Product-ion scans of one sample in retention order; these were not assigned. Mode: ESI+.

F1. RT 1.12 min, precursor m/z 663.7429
551.2171 100
607.3383 87
608.2798 33
495.1496 30
552.1630 24
496.1337 18
552.3804 9
642.9157 6
550.4912 5
551.7808 4

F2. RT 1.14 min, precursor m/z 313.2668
123.1284 100
257.1420 89
108.9419 54
125.1104 44
102.9684 42
297.7645 41
137.0170 28
258.0840 24
216.8340 23
237.2046 6

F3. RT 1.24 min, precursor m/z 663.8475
607.3388 100
551.2070 73
552.2634 29
495.1578 24
608.2692 23
496.0845 19
608.4673 8
646.2739 6
551.5894 4
609.2577 4
559.7101 4

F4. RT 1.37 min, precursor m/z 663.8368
551.2488 100
607.3308 89
495.1257 33
608.3268 25
552.2845 23
496.2035 15
561.0864 6
332.1014 4

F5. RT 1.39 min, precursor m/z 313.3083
172.0531 100
296.0776 49
122.9785 39
258.1468 38
157.0216 35
239.8967 32
109.1155 32
240.1531 28
111.1137 27
136.9593 17
257.0285 11
256.8016 10
110.1143 7
257.2493 7

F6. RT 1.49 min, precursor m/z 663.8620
607.3311 100
551.1891 69
495.1186 33
552.2439 26
608.4019 17
496.0020 7
617.0247 7
627.8975 6
607.8177 6
552.7894 6
334.0496 5
548.0541 5
628.2555 4

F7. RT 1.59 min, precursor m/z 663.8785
607.3160 100
551.2697 99
495.1392 38
552.1775 37
496.0944 32
608.3029 31
360.0844 8
419.7729 8
606.1511 8
335.9279 8
525.1414 7
455.9460 7
632.5564 6
453.1172 6

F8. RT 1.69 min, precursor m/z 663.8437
607.3418 100
551.1953 95
552.1924 43
608.2731 27
495.0863 18
496.1944 18
552.3940 11
333.9725 11
588.2668 10
569.9587 7
443.0530 6
644.6473 6
606.8395 5
573.3967 5

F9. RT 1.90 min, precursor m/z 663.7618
607.3118 100
551.1877 89
495.1224 27
552.2662 21
496.0678 16
608.1215 15
644.1838 14
551.3378 11
608.3522 9
496.2261 6
549.2719 6
453.8345 4
628.1471 4
602.2222 4

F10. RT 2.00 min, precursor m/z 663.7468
551.2473 100
607.3281 70
608.2994 40
552.2557 21
495.1978 18
496.2038 15
606.6785 12
550.8345 8
366.1780 6
626.0532 5
333.0048 5
629.7410 5
628.1787 4
439.0783 4

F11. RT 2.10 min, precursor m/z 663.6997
551.2009 100
607.3179 96
495.0290 52
608.3436 37
551.3320 29
496.1245 26
552.1993 17
628.5051 14
452.9654 11
611.6780 9
616.2416 8
269.7143 8
601.6792 8
654.8344 8

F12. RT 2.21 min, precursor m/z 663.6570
551.2678 100
607.3881 58
552.3106 20
496.2071 16
608.2968 14
495.0204 11
552.0696 10
587.8219 6
609.8101 6
331.9026 5
446.5230 5
334.0255 4
606.9622 4
615.8967 4

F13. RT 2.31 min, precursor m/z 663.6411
607.3599 100
551.1799 66
552.1930 28
608.3895 14
495.1277 12
496.1053 9
623.3045 8
552.3893 6
599.4906 6
333.8730 5
490.7730 5

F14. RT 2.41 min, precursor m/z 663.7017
607.3322 100
551.2119 93
552.2126 27
608.2511 26
495.1057 19
496.1216 13
608.4763 11
451.6781 10
439.9626 8
561.8344 8
495.8484 7
299.9280 7
601.1932 6
606.5222 6

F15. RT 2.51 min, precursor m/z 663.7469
607.3149 100
551.2550 87
495.0958 44
496.0963 34
608.2638 22
552.2952 18
552.0393 16
609.5593 12
453.0843 9
626.3032 8
566.3409 7
503.4930 7
618.9590 7
645.9286 4

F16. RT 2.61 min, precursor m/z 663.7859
607.3650 100
551.2111 93
608.2954 73
551.4042 44
552.2439 33
333.8802 32
587.8390 31
495.1345 26
633.5870 16
646.3660 15
626.0535 15
551.9777 13
496.0711 13
332.0841 11

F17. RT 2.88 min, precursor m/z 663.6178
551.2045 100
607.2661 93
608.3690 38
495.0528 34
552.2315 34
496.1295 30
607.4774 14
644.3382 12
598.0532 9
511.9294 8
454.0894 8
465.0478 8
495.2036 7
600.3037 6

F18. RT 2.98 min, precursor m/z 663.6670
607.3013 100
551.2653 77
552.1940 54
495.0412 25
644.7421 16
608.2116 14
496.0771 13
608.4142 13
621.8032 13
334.0530 10
580.5216 9
551.8427 9
354.0843 8
607.7291 8

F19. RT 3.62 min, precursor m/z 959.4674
489.1222 100
491.0887 36
490.1109 14
441.0687 4

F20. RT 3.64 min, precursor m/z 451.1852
433.0306 100
430.9407 25
221.1471 21
433.9942 20
223.0218 19
145.0529 15
294.9576 14
202.9091 14
391.8166 14
415.0842 13
415.8372 13
314.9672 11
136.9906 11
243.9502 11

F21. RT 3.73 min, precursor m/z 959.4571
489.0752 100
491.1075 87
523.0268 39
881.9103 33
941.9307 22
914.0958 22
479.4464 20
490.0842 18
844.9281 15
867.0256 14
921.7371 14
507.1466 13
739.8352 13
697.5528 13

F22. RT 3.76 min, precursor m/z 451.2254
433.0643 100
287.0019 20
342.9492 18
431.0245 18
350.0841 17
415.0222 16
372.9591 14
362.8673 13
269.1064 13
329.0530 13
432.0322 12
226.9908 12
236.9586 12
405.0049 12

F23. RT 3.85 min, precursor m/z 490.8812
471.0454 100
418.9763 53
400.9760 48
441.0192 30
473.0557 23
472.0861 19
403.0679 19
401.9713 12
447.0199 9
442.0815 7
229.0701 7
419.8719 5
384.9997 5
420.0748 5

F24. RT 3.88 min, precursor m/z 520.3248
503.0868 100
504.1329 29
352.9483 18
307.0219 12
494.7148 11
415.0921 10
473.9606 9
416.8969 8
500.1710 7
208.1156 7
499.9976 6
420.8657 6
492.0867 6
369.7097 6

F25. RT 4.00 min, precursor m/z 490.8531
471.1070 100
473.0764 83
418.9342 39
403.0234 37
401.9279 35
404.8031 23
473.8350 22
352.9280 22
447.0358 20
447.2150 18
427.0298 18
458.0530 17
403.9594 15
351.4310 14

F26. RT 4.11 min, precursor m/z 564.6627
548.3340 100
547.1629 86
551.2093 26
435.0847 23
322.1289 20
407.0217 19
460.1158 19
522.0218 16
397.1475 15
437.1782 14
228.8967 14
254.9159 13
435.2769 13
246.9906 10

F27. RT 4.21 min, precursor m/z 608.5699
591.2543 100
420.7719 27
587.8987 25
590.5532 25
459.0497 23
478.8031 21
463.1157 21
588.9282 21
386.9904 19
507.8029 16
414.9909 15
209.0529 14
309.9880 14
592.3394 13

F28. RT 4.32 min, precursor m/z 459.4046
411.0087 100
442.0149 18
412.0952 15
176.9280 11
382.0843 10
440.9777 10
202.8657 9
429.3031 8
415.0219 7
386.9595 7
277.8031 6
450.4600 6
429.8967 6
423.9905 6

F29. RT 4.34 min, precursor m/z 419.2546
389.0578 100
371.0707 87
383.0612 86
365.0881 68
401.0891 60
390.0722 30
273.0036 29
372.0653 23
353.0934 20
347.0449 19
366.1281 18
384.0800 13
255.0443 11
273.9995 9

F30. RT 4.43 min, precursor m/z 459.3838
435.0867 100
412.1327 66
443.0901 58
442.0027 50
203.1186 49
216.9594 48
298.0844 46
410.9506 45
236.9908 43
304.2091 39
387.0235 35
367.1175 34
399.0843 34
329.0218 33

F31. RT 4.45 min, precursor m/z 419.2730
401.0753 100
365.1053 53
371.0805 51
389.0392 47
383.0247 46
383.2043 21
402.0581 21
384.1115 20
272.9983 16
366.0832 15
347.0243 14
258.9576 14
268.9801 12
311.0086 11

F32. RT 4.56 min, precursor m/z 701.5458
588.3347 100
683.2959 77
682.0784 76
596.0981 59
672.2725 45
489.9705 44
363.1331 39
547.6979 39
475.2324 37
378.8776 37
457.2755 37
601.9277 37
364.1156 36
646.9447 34

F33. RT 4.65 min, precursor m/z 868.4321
866.5032 100
722.4246 79
720.3607 66
723.4236 60
850.5350 50
851.5256 36
721.4193 32
414.1562 28
412.1457 26
396.1343 20
445.0041 20
384.9826 17
394.1129 15
736.1161 14

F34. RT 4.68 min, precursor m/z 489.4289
428.9742 100
430.0255 32
442.0015 18
374.9772 15
469.9666 10
346.9023 9
473.1173 9
471.0599 8
465.2718 8
441.2364 7
271.9908 7
345.9050 6
472.9210 6
429.2022 6

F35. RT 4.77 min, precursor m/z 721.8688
704.4008 100
576.3048 57
705.4130 46
574.2916 36
412.1410 18
577.2941 18
575.2685 17
414.1575 17
415.1237 6
413.1706 5
396.1392 4

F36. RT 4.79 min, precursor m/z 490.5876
447.0217 100
429.0090 70
473.0754 29
472.1083 23
470.9411 22
448.0329 18
430.0045 18
376.8932 16
471.1226 16
374.9694 13
454.9430 13
377.9452 12
386.9436 10
319.0069 9

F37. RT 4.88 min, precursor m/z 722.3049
576.2936 100
577.2701 38
414.1436 29
704.4127 11
720.4042 9
415.2022 6
578.2682 6
396.1487 6
574.2810 6
705.4200 5

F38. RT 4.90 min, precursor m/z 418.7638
347.0562 100
401.0633 62
383.0563 32
365.0768 20
203.0613 18
389.0938 15
293.0428 15
305.0423 14
399.0659 13
281.0762 13
329.0573 12
257.0656 11
175.0345 10
241.0491 9

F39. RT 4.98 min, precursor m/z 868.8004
722.4263 100
723.4368 38
850.5198 26
378.1827 25
866.5143 24
414.1534 23
851.5240 17
724.4376 14
396.1518 8
379.1727 6
721.3881 6
415.1579 6
720.4557 6
704.3522 6

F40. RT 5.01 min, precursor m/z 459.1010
441.1934 100
438.9786 90
412.0921 76
410.9643 72
209.0275 68
431.0818 68
338.9409 63
295.0529 46
389.0345 45
262.8345 39
392.8029 39
366.9593 38
283.9280 38
223.0843 37

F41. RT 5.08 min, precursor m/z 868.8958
850.5095 100
722.4755 77
866.5161 52
724.4730 47
851.4591 38
723.4077 33
414.1321 18
852.5201 13
705.4300 12
378.1177 11
704.3642 11
415.1725 8
720.3519 7
396.1397 7

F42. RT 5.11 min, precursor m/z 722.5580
704.4036 100
576.2346 96
705.4916 65
414.1714 29
577.3043 22
576.5019 19
706.3354 15
561.1927 13
385.9908 13
398.0604 11
655.9907 11
378.0224 11
415.0802 10
702.1093 9

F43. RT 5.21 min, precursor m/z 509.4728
356.1783 100
489.8360 36
409.8655 31
478.9608 26
488.9941 26
447.8971 24
489.1706 24
294.0970 24
262.9903 22
444.0848 21
487.7147 20
477.5428 18
324.9279 16
399.8714 15

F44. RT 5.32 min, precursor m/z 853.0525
706.4285 100
707.4461 43
398.1606 26
708.4343 12
399.1764 5
560.2975 5

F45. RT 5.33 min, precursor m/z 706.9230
560.3160 100
561.2692 27
398.1410 23
704.4515 9
562.2573 5

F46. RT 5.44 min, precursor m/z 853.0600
706.4638 100
707.4261 43
398.1512 23
708.4146 11
399.1701 5
380.1877 5
560.2538 4

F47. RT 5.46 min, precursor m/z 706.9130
560.3051 100
561.2786 32
398.1694 32
399.1496 9
704.4025 9
380.2088 7
562.2917 5

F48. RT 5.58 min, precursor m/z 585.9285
525.2051 100
554.8917 99
340.8092 62
526.1898 39
260.9406 33
352.9888 16
568.2086 14
342.8344 12
507.0084 11
341.9240 11
524.0850 10
542.9937 10
529.0842 8
442.9908 8

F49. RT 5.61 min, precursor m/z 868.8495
866.5324 100
722.3906 66
706.4391 45
720.4313 28
721.5060 26
707.4081 25
723.4536 24
412.1718 17
398.1890 16
722.5094 10
724.4310 6
399.0361 5
631.0381 5
850.4724 5

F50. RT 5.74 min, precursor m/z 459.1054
441.0786 100
371.0388 63
441.9976 27
439.1403 26
411.9704 15
395.1036 13
440.0565 12
429.0624 10
411.0743 9
388.9969 9
422.1447 9
353.2434 8
408.9224 8
259.0544 7

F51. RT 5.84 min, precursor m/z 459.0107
441.0674 100
277.0452 68
442.0897 25
248.0667 18
439.0466 15
334.1047 11
370.9522 9
427.1321 8
278.0066 7
440.0599 6
423.1068 6
233.0770 5
316.0666 4
389.0405 4

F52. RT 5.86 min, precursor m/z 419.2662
401.0533 100
383.0765 77
365.1011 23
402.0343 13
384.1017 11
371.0883 9
225.0672 9
267.0550 9
347.1026 7
243.0526 6
331.0332 6
313.0521 6
269.0401 5
399.0901 5

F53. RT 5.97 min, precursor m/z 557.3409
524.8935 100
541.8950 99
525.9188 72
538.9374 34
542.8882 33
526.9343 20
528.9261 10
539.9387 8
496.8867 7
529.9877 5
497.8498 5

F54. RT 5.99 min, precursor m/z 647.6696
603.2892 100
629.3007 80
604.2645 39
557.2894 31
630.2675 31
585.2995 18
601.3184 17
619.3458 16
558.2612 10
611.3109 10
500.2184 8
575.2346 7
602.3690 6
586.2531 6

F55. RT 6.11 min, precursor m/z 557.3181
524.9194 100
541.8935 97
525.8967 86
538.9190 56
526.8914 40
542.8934 39
540.0093 19
543.9326 11
496.8658 10
528.8669 9
393.9591 9
530.0257 8
307.7811 6
340.8213 5

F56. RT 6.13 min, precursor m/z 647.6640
603.2908 100
629.2988 81
604.2808 33
557.2634 28
630.3060 24
601.3491 20
585.2667 19
619.3442 15
611.2761 11
500.2495 10
575.3574 9
558.2604 8
506.2020 7
586.2956 5

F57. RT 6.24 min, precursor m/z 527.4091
509.1786 100
457.0757 74
354.9921 44
510.1914 36
367.0233 29
272.9541 13
439.0190 12
353.0386 12
459.0187 10
337.0786 9
356.0040 9
465.0526 8
511.1310 8
507.1551 8

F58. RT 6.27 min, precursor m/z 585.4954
525.1793 100
526.2102 37
523.1506 19
510.9261 14
508.9263 11
540.9264 10
536.8644 9
368.9976 7
526.8599 5
568.9340 5
524.2018 4
356.9114 4

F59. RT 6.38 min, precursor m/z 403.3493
385.0951 100
367.0942 47
241.0661 22
349.1088 20
386.0786 16
223.0941 15
253.0590 14
355.1117 11
235.0525 9
239.0581 9
373.1212 9
368.0466 8
259.0534 8
331.1127 8

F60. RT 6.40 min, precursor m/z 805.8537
787.5122 100
385.1411 87
788.5018 71
403.1122 70
769.5028 44
367.1314 37
401.1194 31
386.1441 31
404.1077 25
770.4303 24
751.4752 23
419.1664 22
349.1192 17
383.0976 16

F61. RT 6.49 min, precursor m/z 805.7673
787.5096 100
385.0717 79
403.0781 43
367.1342 36
769.6457 27
788.4818 25
401.0775 20
240.9897 17
733.4796 17
770.4395 13
404.0520 13
751.6287 11
373.0771 10
382.9963 10

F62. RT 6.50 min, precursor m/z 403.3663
385.0476 100
367.1057 59
386.1135 32
241.0554 25
355.0697 20
349.1357 19
373.0943 11
337.1474 10
235.0198 9
368.1052 9
239.0209 8
223.0192 8
254.9767 7
271.0338 7

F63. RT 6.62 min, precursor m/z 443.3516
425.0828 100
395.0438 53
422.9572 39
426.0476 32
424.0813 31
261.0340 21
411.1036 15
157.0518 14
412.0451 11
241.0503 11
336.9681 9
365.0851 9
410.8764 8
395.9309 8

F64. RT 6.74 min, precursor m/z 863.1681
441.0930 100
442.0685 83
443.0782 40
444.0994 6

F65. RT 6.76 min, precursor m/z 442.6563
423.0473 100
425.1166 75
424.0830 72
412.1141 62
238.9619 21
365.1040 17
223.0809 13
412.9907 12
251.1448 12
211.0392 12
406.1057 12
235.0403 12
307.0875 11
237.0462 10

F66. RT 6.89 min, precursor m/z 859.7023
798.3759 100
827.9211 76
308.9043 64
441.0871 63
838.9880 60
707.2407 53
569.2463 50
584.3046 48
839.4545 45
368.0392 43
577.1478 40
632.2465 39
841.0759 38
811.9548 38

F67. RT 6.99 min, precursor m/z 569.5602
509.1981 100
510.1596 22
353.0483 12

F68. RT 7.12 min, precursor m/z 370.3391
352.1758 100
353.1935 29
350.1371 10
310.1958 6
334.1107 5

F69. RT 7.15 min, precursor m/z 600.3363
367.8998 100
368.9807 80
581.2029 46
435.9251 45
351.9455 42
580.2533 38
369.9689 35
583.1575 32
541.0104 24
371.0150 21
304.9002 21
338.9022 20
555.1129 20
440.9626 20

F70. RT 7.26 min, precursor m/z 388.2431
352.1965 100
370.1628 69
353.1697 22
371.1358 13
368.1871 12
326.2217 7
314.1507 6
334.2191 4
369.1764 4

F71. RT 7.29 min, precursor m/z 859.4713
441.0704 100
472.1244 23
841.1470 21
442.0500 19
473.1602 18
813.5718 16
757.0593 16
758.0278 14
439.0351 11
739.4852 11
410.1496 11
396.9477 10
367.0189 9
444.0801 7

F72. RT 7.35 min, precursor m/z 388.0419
352.1738 100
368.1895 84
370.1394 72
314.1610 42
369.1706 24
353.1787 15
350.1764 12
371.1278 9
315.1283 7
340.1997 7
326.1649 6
351.1400 6
296.2164 6

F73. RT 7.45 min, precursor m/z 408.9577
336.0952 100
322.0606 26
337.1604 22
390.0974 17
389.0744 10
364.1353 6
379.0667 6
338.0117 6
274.9954 4
323.0582 4
392.0788 4

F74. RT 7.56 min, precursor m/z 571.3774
555.9480 100
556.9060 35
510.9558 31
538.9384 20
511.9576 13
540.9476 11
539.9423 6
557.9469 6

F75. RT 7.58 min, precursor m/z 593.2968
564.9386 100
562.8984 95
561.9194 84
546.8804 75
563.8940 34
565.9078 33
547.9269 26
532.8751 26
560.9689 24
577.8990 23
533.9109 21
575.1733 18
574.9731 16
534.8994 14

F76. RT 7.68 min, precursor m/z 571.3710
555.9391 100
556.9282 33
510.9239 32
538.9510 16
511.9425 14
540.9320 11
539.9077 6
557.9924 6

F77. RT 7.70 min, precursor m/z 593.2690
562.9119 100
561.9576 99
564.9360 81
546.8636 53
577.9347 41
566.0060 32
560.9636 27
547.9397 21
533.8569 19
548.8691 15
511.2562 11
519.0128 10
543.7621 10
489.8492 9

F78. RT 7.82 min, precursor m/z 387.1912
367.0740 100
369.1136 83
351.1244 79
368.1177 52
370.1520 50
352.1359 47
349.0734 27
350.1591 26
251.0800 17
223.0368 17
237.0852 16
255.0437 15
293.0363 15
339.1387 14

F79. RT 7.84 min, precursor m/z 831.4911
425.0722 100
427.0968 94
426.0908 41
428.1055 13

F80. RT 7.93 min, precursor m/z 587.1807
330.9105 100
554.9625 58
526.9434 35
302.8924 27
555.9159 17
331.9008 13
522.8792 6
527.9178 5

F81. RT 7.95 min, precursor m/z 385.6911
366.1584 100
367.1094 95
368.0683 38
349.1018 27
255.0608 15
259.0957 13
350.1118 12
253.0329 12
267.1612 11
225.0026 11
293.1111 9
263.0193 9
273.0750 9
269.1043 8

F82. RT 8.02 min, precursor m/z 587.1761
554.9409 100
330.8861 98
526.9104 70
555.9152 28
302.8531 23
527.9255 17
331.9197 11
522.9015 6

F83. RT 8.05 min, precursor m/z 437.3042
302.9673 100
417.0073 17
303.9985 12
415.9825 7
406.9712 5
417.9595 5

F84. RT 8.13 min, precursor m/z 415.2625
119.0474 100
294.9712 16
132.9901 13
397.0728 12
276.9412 10
246.9410 8
278.9232 5

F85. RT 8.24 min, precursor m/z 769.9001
751.4935 100
367.0952 91
752.4780 44
385.0592 38
733.5165 20
349.0273 19
368.1911 19
235.0426 17
383.0308 16
671.3859 14
253.0329 12
734.5339 11
693.4452 10
309.1434 10

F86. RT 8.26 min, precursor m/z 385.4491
367.1081 100
255.0892 17
349.1140 17
368.0982 16
273.0603 16
253.0482 15
235.0441 11
259.0329 11
271.0651 10
200.9935 10
225.0285 9
199.0031 9
241.0405 8
239.0163 7

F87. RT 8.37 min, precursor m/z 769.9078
367.0875 100
751.4735 85
385.1376 39
752.4958 34
368.0789 33
733.4780 23
749.1962 19
349.0996 18
383.0480 12
750.2697 10
734.4229 10
309.0047 10
369.1210 9
355.1930 9

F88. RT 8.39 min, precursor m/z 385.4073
367.1034 100
368.1021 20
349.1010 17
253.0382 13
223.0489 12
259.0357 11
241.0329 10
255.0359 10
355.0745 9
257.0126 8
271.0232 8
225.0775 8
309.0871 8
337.0850 7

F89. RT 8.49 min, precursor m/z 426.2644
245.0833 100
173.0360 46
384.1019 27
231.0672 22
174.0215 20
407.1019 20
313.9914 18
409.0530 14
196.0002 13
244.1026 13
214.0606 13
408.1134 13
396.1701 11
297.1151 10

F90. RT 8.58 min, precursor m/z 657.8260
640.3350 100
639.3633 65
511.2346 45
531.1094 26
641.2949 24
426.1053 22
622.3049 22
232.0590 19
398.1850 15
623.3295 14
214.0002 14
357.1198 13
512.1507 12
301.1266 11

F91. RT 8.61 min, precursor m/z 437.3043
302.9568 100
304.0175 25
389.8796 12
375.8519 12
401.0993 10
390.1132 9
391.0149 9
304.9375 7
420.0300 7
419.1372 7
407.9878 7
392.9684 7
365.9282 6
418.2225 5

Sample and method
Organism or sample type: Fungi
Mass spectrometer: amaZon X
Preparation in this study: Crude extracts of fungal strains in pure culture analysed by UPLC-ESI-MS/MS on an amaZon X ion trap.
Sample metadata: method: UPLC-ESI-MS/MS, amaZon X; setting: root endosphere isolate; material: crude extract of pure fungal culture
Data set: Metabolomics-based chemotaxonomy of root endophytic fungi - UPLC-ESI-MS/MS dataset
